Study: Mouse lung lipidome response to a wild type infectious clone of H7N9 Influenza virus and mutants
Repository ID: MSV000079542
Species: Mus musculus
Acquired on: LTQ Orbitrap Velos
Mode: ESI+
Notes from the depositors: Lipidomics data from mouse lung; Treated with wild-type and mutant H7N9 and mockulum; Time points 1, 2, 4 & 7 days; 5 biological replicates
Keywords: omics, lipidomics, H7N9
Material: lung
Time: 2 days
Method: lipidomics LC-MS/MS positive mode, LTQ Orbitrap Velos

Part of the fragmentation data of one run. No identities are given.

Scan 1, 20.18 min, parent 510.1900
184.0734 : 999,
104.1072 : 654,
492.3461 : 101

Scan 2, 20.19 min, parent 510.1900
465.1289 : 999,
447.0753 : 657,
492.3236 : 540,
373.1292 : 285,
464.4731 : 206,
184.0043 : 125,
299.0836 : 118,
149.0168 : 62,
371.0385 : 51,
166.9583 : 46,
223.0079 : 43,
296.9978 : 42,
225.0016 : 41,
463.4460 : 39

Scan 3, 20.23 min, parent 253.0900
235.1581 : 999,
211.0254 : 418,
195.0170 : 310,
217.2543 : 197,
193.0948 : 110,
207.1466 : 109,
155.1266 : 85,
177.0435 : 72,
175.0645 : 66,
197.0865 : 65,
153.0079 : 59,
147.1213 : 52,
179.1373 : 51,
97.0485 : 46

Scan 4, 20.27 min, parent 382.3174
103.0317 : 999,
175.1514 : 540,
364.2883 : 458,
337.2881 : 402,
365.2595 : 211,
347.2252 : 42,
346.3852 : 40,
325.0855 : 38,
341.2176 : 37,
338.0614 : 33,
323.3994 : 33,
283.3115 : 31

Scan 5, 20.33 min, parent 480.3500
462.3012 : 999,
339.2688 : 326,
272.9835 : 231,
435.3721 : 173,
274.0710 : 124,
417.2714 : 109,
104.1014 : 108,
240.0584 : 94,
180.9076 : 67,
463.2411 : 47

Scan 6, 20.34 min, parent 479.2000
273.0294 : 999,
479.1963 : 368,
117.0103 : 272,
127.0157 : 262,
147.0208 : 229,
243.0186 : 175,
179.0471 : 172,
209.0575 : 141,
353.1885 : 131,
227.0684 : 87,
195.0419 : 72,
323.1783 : 70,
165.0312 : 63,
211.0526 : 40

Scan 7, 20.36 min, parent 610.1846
355.0704 : 999,
285.0101 : 362,
221.0846 : 307,
299.0622 : 216,
149.0450 : 188,
281.0518 : 162,
239.0951 : 140,
400.9854 : 126,
415.0372 : 99,
418.9962 : 82,
266.9989 : 51,
344.9771 : 49,
167.0557 : 35

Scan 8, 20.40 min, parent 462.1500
445.1108 : 999,
444.4571 : 198,
418.3366 : 165,
419.2202 : 117,
417.3250 : 80,
399.3398 : 78,
443.4816 : 77,
257.0658 : 60,
401.2867 : 45,
377.3594 : 35

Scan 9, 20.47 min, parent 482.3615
104.0829 : 999,
421.1700 : 360,
464.3649 : 124,
465.4172 : 114,
437.2184 : 97,
419.2882 : 39,
167.9240 : 35,
341.3358 : 35,
361.2054 : 32

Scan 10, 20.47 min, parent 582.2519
433.1544 : 999,
377.0921 : 628,
321.0294 : 146,
244.9978 : 52

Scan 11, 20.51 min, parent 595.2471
577.3949 : 999,
586.4636 : 593,
576.5104 : 410,
431.2957 : 326,
578.1572 : 270,
194.9767 : 248,
550.4825 : 227,
531.3961 : 205,
535.4051 : 187,
184.2196 : 173,
465.3905 : 169,
549.5915 : 156,
472.5236 : 146,
537.4827 : 145

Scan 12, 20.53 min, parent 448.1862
372.0665 : 999,
404.0697 : 283,
371.0862 : 128,
403.3726 : 99,
393.1344 : 90,
431.3337 : 63,
242.9692 : 35

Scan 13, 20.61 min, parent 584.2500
433.1545 : 999,
377.0920 : 611,
321.0294 : 135,
435.1606 : 102,
244.9980 : 57,
379.0981 : 52,
434.1588 : 49,
378.0958 : 41

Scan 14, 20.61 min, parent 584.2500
433.1841 : 999,
539.2072 : 189,
435.1682 : 112,
434.1367 : 76

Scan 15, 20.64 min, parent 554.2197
537.2200 : 999,
509.2995 : 261,
536.3519 : 232,
491.4378 : 157,
433.1686 : 123,
535.7153 : 100,
494.2160 : 64,
496.4077 : 58,
518.3894 : 37

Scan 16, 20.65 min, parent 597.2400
579.4167 : 999,
551.4895 : 498,
534.5310 : 432,
578.6129 : 384,
533.4446 : 376,
536.2913 : 323,
552.3481 : 308,
456.4124 : 275,
505.4506 : 247,
496.9734 : 247,
537.1628 : 245,
515.3873 : 216,
580.3862 : 196,
431.8517 : 194

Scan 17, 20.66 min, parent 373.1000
283.2639 : 999,
287.0073 : 512,
357.0679 : 382,
284.2669 : 243,
285.0101 : 119,
286.0103 : 84,
268.9962 : 78,
301.0602 : 32

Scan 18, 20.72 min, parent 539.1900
377.0279 : 999,
433.1069 : 631,
483.1119 : 454,
522.1139 : 157,
379.0572 : 83,
378.0105 : 83,
435.1096 : 76,
482.4987 : 56,
506.0757 : 51,
434.1257 : 36

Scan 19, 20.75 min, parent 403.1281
283.2637 : 999,
284.2670 : 290,
367.2646 : 83,
135.0628 : 76,
202.2171 : 71,
343.1927 : 68,
255.1188 : 63,
387.0005 : 55,
267.2703 : 48,
291.0803 : 43,
173.7904 : 42,
123.0419 : 40,
284.9980 : 37,
285.0279 : 37

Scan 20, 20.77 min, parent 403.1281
283.2892 : 999,
385.1304 : 910,
329.1028 : 430,
358.2755 : 384,
357.3666 : 200,
267.2572 : 155,
343.2517 : 148,
347.1846 : 140,
359.1891 : 107,
304.0353 : 101,
273.1747 : 98,
342.1158 : 96,
123.0934 : 90,
325.2627 : 90

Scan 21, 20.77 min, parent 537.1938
321.0289 : 999,
322.0327 : 779,
147.0207 : 688,
378.0948 : 586,
149.0450 : 565,
301.0591 : 519,
299.0621 : 450,
283.0486 : 425,
377.0915 : 348,
281.0513 : 347,
346.9749 : 256,
300.0626 : 203,
184.0733 : 200,
482.1345 : 199

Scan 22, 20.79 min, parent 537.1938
378.0567 : 999,
434.1141 : 767,
520.9875 : 649,
482.1214 : 559,
377.0412 : 544,
433.1600 : 212,
505.0349 : 202,
481.1333 : 138,
282.9611 : 62,
281.0244 : 43,
493.3591 : 33,
282.0797 : 32

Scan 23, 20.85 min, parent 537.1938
377.0611 : 999,
433.1050 : 591,
481.1049 : 431,
520.1152 : 121,
504.0960 : 50

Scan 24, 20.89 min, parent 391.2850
279.0709 : 999,
148.9479 : 726,
113.0436 : 287,
260.9545 : 236,
166.9406 : 172,
71.0956 : 95,
373.2989 : 92

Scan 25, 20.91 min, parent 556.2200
539.3762 : 999,
538.3032 : 955,
493.3941 : 373,
415.4258 : 366,
511.3828 : 290,
433.2784 : 170,
475.4392 : 159,
496.1487 : 99,
497.1973 : 83,
371.2451 : 79,
521.5346 : 75,
510.5519 : 71,
547.8961 : 61,
297.3281 : 60

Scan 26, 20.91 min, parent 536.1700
299.0624 : 999,
281.0518 : 748,
415.0375 : 588,
149.0451 : 436,
184.0735 : 233,
359.0293 : 156,
344.9767 : 128,
221.0847 : 112,
503.1081 : 106,
104.1072 : 106,
223.0637 : 100,
341.0187 : 97,
167.0557 : 93,
239.0952 : 61

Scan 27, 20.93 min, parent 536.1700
519.1373 : 999,
503.0844 : 379,
280.9909 : 232,
518.5149 : 189,
364.2135 : 60,
517.7383 : 43

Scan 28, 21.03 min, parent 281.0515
263.2012 : 999,
264.2070 : 390,
221.1641 : 241,
245.1812 : 188,
246.2180 : 150,
235.1732 : 109,
207.1082 : 93,
221.8617 : 48,
223.1250 : 40,
149.1944 : 40,
151.1365 : 39,
253.2240 : 36,
262.2311 : 35,
193.1956 : 33

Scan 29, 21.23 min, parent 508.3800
463.0257 : 999,
445.1051 : 563,
104.0550 : 392,
355.0390 : 265,
371.0468 : 243,
296.9664 : 161,
490.4611 : 159,
447.2127 : 132,
223.0376 : 114,
373.1172 : 99,
149.0080 : 85,
461.5428 : 64,
167.0410 : 63,
421.3354 : 52

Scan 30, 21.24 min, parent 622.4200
578.4223 : 999,
185.0984 : 780,
187.0942 : 656,
186.1022 : 305,
577.4232 : 104,
622.4117 : 85,
135.0806 : 54,
184.0737 : 36,
576.4214 : 34

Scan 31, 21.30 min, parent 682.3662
581.2432 : 999,
525.1802 : 475,
393.0870 : 210,
582.2466 : 200,
337.0242 : 116,
637.3057 : 115,
526.1839 : 80,
469.1177 : 74

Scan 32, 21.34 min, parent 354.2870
102.9974 : 999,
175.0393 : 745,
337.2048 : 401,
266.9472 : 157,
336.2754 : 105,
309.2726 : 40

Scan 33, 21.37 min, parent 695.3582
677.4512 : 999,
676.4966 : 547,
510.4181 : 545,
184.0162 : 501,
597.3997 : 462,
300.0142 : 407,
614.6058 : 381,
651.5281 : 295,
622.4636 : 270,
635.4554 : 270,
686.1843 : 256,
621.3035 : 253,
532.5872 : 233,
687.1358 : 230

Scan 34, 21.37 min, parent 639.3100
583.2491 : 999,
527.1863 : 350,
582.2463 : 208,
526.1841 : 136,
639.3112 : 130,
395.0921 : 77,
394.0899 : 72,
393.0868 : 46,
337.0255 : 35,
471.1232 : 33,
339.0284 : 31

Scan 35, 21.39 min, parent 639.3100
583.2169 : 999,
582.3212 : 993,
581.3389 : 135,
583.9289 : 53,
527.2170 : 34,
526.2144 : 32

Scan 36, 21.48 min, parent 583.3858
219.1748 : 999,
527.1870 : 337,
395.0927 : 111,
394.0907 : 105,
471.1243 : 87,
526.1841 : 85,
338.0280 : 84,
339.0295 : 74,
337.0241 : 59,
393.0875 : 42,
470.1219 : 41

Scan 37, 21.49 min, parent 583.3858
219.1006 : 999,
527.1968 : 540,
526.2071 : 129

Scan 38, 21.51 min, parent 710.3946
637.4172 : 999,
692.7604 : 400,
525.5704 : 298,
647.5658 : 281,
693.4652 : 279,
665.6052 : 273,
636.6603 : 245,
691.9584 : 179,
669.3580 : 176,
652.5614 : 136,
674.5547 : 119,
620.6882 : 113,
524.4660 : 111,
701.4911 : 103

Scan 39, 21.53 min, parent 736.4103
719.0817 : 999,
183.9649 : 391,
551.5704 : 264,
637.3813 : 223,
718.4159 : 209,
185.0535 : 91,
719.7419 : 83,
676.2761 : 56,
700.6351 : 44,
727.4905 : 43,
704.6542 : 38,
695.3588 : 36,
677.3254 : 30

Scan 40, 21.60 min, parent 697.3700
637.4036 : 999,
697.3658 : 319,
679.4330 : 258,
599.5874 : 251,
653.5897 : 159,
512.4893 : 115,
667.2885 : 110,
680.4954 : 101,
639.5526 : 82,
581.2736 : 82,
573.5895 : 78,
638.4127 : 76,
634.5612 : 60,
551.7285 : 57

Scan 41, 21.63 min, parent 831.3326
195.0360 : 999,
184.0734 : 829,
116.9682 : 474,
207.9985 : 85,
185.0799 : 79,
742.8264 : 73,
652.5989 : 73,
720.7703 : 72,
108.0283 : 64,
147.0279 : 58,
267.9097 : 56,
333.7616 : 54

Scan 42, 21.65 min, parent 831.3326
194.9563 : 999,
813.6642 : 131,
646.6369 : 110,
645.6474 : 108,
743.5640 : 68,
812.6970 : 54,
771.4835 : 35,
744.5227 : 35,
786.3431 : 33,
690.6676 : 31

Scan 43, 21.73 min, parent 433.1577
335.1289 : 999,
377.0193 : 807,
320.9282 : 301,
279.0526 : 250,
271.1570 : 123,
322.8596 : 91,
215.0586 : 86,
244.9307 : 58,
222.9543 : 51,
415.2722 : 43

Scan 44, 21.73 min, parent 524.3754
469.1185 : 999,
239.0474 : 308,
413.0561 : 123,
470.1217 : 116,
337.0249 : 113,
184.0737 : 54,
227.0473 : 52,
141.0703 : 52,
393.0876 : 49,
283.1102 : 44,
295.1102 : 37

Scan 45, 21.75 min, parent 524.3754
469.1251 : 999,
184.0336 : 251,
506.4085 : 217,
469.8392 : 51,
507.3771 : 36

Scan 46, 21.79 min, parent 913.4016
894.9608 : 999,
728.5675 : 971,
895.7893 : 877,
826.6041 : 764,
853.5886 : 740,
877.6748 : 637,
825.4709 : 473,
890.1554 : 441,
615.5629 : 415,
868.8311 : 414,
828.9138 : 353,
856.6252 : 326,
896.6637 : 325,
870.4283 : 322

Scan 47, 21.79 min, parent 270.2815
158.1542 : 999,
159.1575 : 724,
270.2796 : 493

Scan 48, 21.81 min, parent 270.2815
253.1591 : 999,
159.0945 : 794,
158.1328 : 699,
211.1658 : 373,
235.2655 : 265,
229.1717 : 262,
254.0962 : 220,
197.1836 : 181,
215.1541 : 164,
225.2231 : 142,
183.1396 : 107,
230.0646 : 78,
147.0088 : 73,
226.2324 : 70

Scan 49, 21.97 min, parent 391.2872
279.1370 : 999,
149.0039 : 819,
113.0928 : 294,
251.0698 : 256,
166.9928 : 216,
261.0227 : 195,
373.2795 : 132,
71.0926 : 105

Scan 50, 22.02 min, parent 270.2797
158.1557 : 999,
252.1337 : 335,
253.2270 : 149,
234.2748 : 59,
235.1363 : 45

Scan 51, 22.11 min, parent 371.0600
328.9697 : 999,
355.0616 : 639,
259.0805 : 373,
353.1501 : 240,
194.9312 : 203,
294.9606 : 126,
241.0595 : 121,
310.8189 : 110,
128.9577 : 75,
371.0645 : 74,
146.9780 : 60,
106.0515 : 58,
354.4047 : 50,
309.2299 : 38

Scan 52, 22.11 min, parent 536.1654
299.0622 : 999,
281.0515 : 760,
149.0450 : 566,
415.0372 : 465,
344.9769 : 221,
359.0291 : 147,
167.0555 : 139,
221.0845 : 133,
184.0734 : 118,
223.0635 : 104,
341.0186 : 97,
239.0950 : 60,
326.9656 : 57,
104.1071 : 52

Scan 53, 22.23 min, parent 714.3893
369.1833 : 999,
613.2694 : 530,
557.2069 : 461,
313.1205 : 407,
181.0262 : 358,
669.3319 : 158,
283.1096 : 142,
245.0939 : 98,
189.0313 : 59,
283.2635 : 57,
227.0468 : 53,
501.1444 : 51,
383.1991 : 33

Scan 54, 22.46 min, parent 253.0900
235.1223 : 999,
210.9896 : 900,
195.0059 : 614,
193.0661 : 271,
217.2224 : 199,
207.2054 : 111,
123.0476 : 105,
225.2407 : 91,
177.0234 : 72,
151.1442 : 60,
169.0117 : 52,
127.1531 : 42,
175.1392 : 41,
180.0208 : 40

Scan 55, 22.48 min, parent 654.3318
637.3794 : 999,
636.4538 : 129,
609.3682 : 98,
610.5007 : 80,
591.5341 : 77,
469.4714 : 50,
573.5641 : 45,
341.3138 : 39,
184.0666 : 33

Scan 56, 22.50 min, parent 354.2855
103.0383 : 999,
175.0202 : 656,
337.2289 : 370,
336.3604 : 172,
267.0026 : 50,
309.2147 : 49,
319.2885 : 41

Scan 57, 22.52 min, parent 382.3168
103.0774 : 999,
364.2921 : 361,
175.0739 : 355,
337.2290 : 352,
365.3386 : 166,
319.1107 : 47,
346.3214 : 45,
290.2314 : 39,
294.1902 : 33,
327.1405 : 33,
347.4058 : 31

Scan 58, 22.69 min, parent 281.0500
263.1601 : 999,
221.0898 : 447,
245.0840 : 231,
264.2403 : 153,
235.2511 : 122,
239.0991 : 91,
223.2555 : 79,
123.0707 : 77,
193.1547 : 76,
246.0852 : 69,
237.2679 : 57,
207.1557 : 49,
211.2029 : 46,
183.1277 : 43

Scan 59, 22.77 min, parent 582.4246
526.2175 : 999,
524.4331 : 484,
519.5643 : 272,
537.4568 : 265,
525.2597 : 223,
564.4498 : 179,
565.4307 : 141,
433.1535 : 131,
441.3612 : 125,
527.2386 : 118,
523.3487 : 55,
522.5386 : 54,
506.4399 : 49,
439.4792 : 49

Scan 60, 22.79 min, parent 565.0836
371.0494 : 999,
547.4937 : 411,
509.2104 : 137,
546.6134 : 115,
520.4740 : 106,
505.3140 : 77,
507.4699 : 77,
548.4106 : 62,
365.3315 : 59,
519.5513 : 53,
355.1385 : 51,
506.5630 : 48,
297.2204 : 44,
480.4415 : 40
